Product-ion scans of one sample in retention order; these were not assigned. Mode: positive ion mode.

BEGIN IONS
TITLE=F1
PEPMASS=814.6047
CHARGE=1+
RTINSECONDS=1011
146.9815 35
184.0729 100
609.4868 16
631.4685 81
755.4619 12
796.5778 6
END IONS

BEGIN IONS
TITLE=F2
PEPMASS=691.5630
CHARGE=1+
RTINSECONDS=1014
184.0732 100
185.0767 26
186.0774 11
END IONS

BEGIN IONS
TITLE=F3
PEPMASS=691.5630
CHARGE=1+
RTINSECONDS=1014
184.0789 100
185.0136 21
672.5706 13
673.5538 4
END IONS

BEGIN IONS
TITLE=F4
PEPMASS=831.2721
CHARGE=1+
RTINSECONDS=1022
183.9773 69
250.2393 5
488.5067 6
506.5006 6
646.5004 5
647.4769 16
770.5612 17
771.4596 100
772.4507 21
END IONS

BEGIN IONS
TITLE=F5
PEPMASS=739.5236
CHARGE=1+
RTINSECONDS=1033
119.0854 31
146.9816 18
184.0732 100
312.2622 5
554.4919 17
555.4930 81
556.4967 51
598.4911 10
679.4872 25
680.4885 23
END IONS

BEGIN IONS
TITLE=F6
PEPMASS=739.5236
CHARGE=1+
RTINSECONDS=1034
184.0628 6
555.5604 4
598.5014 16
678.4877 10
679.5115 100
680.5025 34
681.4592 5
END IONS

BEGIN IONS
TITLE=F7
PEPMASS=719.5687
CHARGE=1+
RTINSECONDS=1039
184.0213 100
595.4692 28
701.5432 19
END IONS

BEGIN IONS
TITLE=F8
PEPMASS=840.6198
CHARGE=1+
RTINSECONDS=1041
502.3895 7
546.5607 6
657.4659 15
780.7041 5
781.5537 22
782.5765 100
804.6752 12
805.6979 7
811.2831 6
END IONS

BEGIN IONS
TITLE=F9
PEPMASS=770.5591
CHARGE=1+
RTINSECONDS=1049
184.0332 100
185.0439 19
645.5681 9
646.5164 11
END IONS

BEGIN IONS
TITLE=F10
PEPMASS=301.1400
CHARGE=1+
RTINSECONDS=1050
111.0032 11
159.1180 6
168.0609 21
171.1501 10
173.1362 24
177.0083 19
188.1154 7
189.0323 26
195.1859 5
201.1023 14
202.1081 9
202.9281 6
213.2216 34
220.8411 6
227.2286 10
240.2846 58
241.0699 22
242.1447 12
244.2044 6
245.1504 100
255.2496 22
256.1904 6
269.1817 23
272.3404 20
281.9867 19
283.2476 64
284.1189 42
285.1107 12
END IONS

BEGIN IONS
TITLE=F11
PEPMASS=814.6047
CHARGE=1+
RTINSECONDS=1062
184.0067 75
500.3895 14
550.4194 6
552.3281 7
574.4339 4
627.6365 5
628.6132 7
629.5876 19
631.5143 15
661.9122 4
663.5333 4
673.6841 23
755.5200 38
756.5771 100
757.2329 4
771.5519 8
778.6343 12
779.6667 18
796.5591 29
797.7232 9
END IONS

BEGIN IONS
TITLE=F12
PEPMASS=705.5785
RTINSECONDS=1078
184.0517 100
185.0070 19
686.5504 14
END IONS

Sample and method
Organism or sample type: Homo sapiens
Run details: material: plasma; method: LC-MS positive mode, Orbitrap Velos, CSH column; extract: modified Folch chloroform/methanol
Study: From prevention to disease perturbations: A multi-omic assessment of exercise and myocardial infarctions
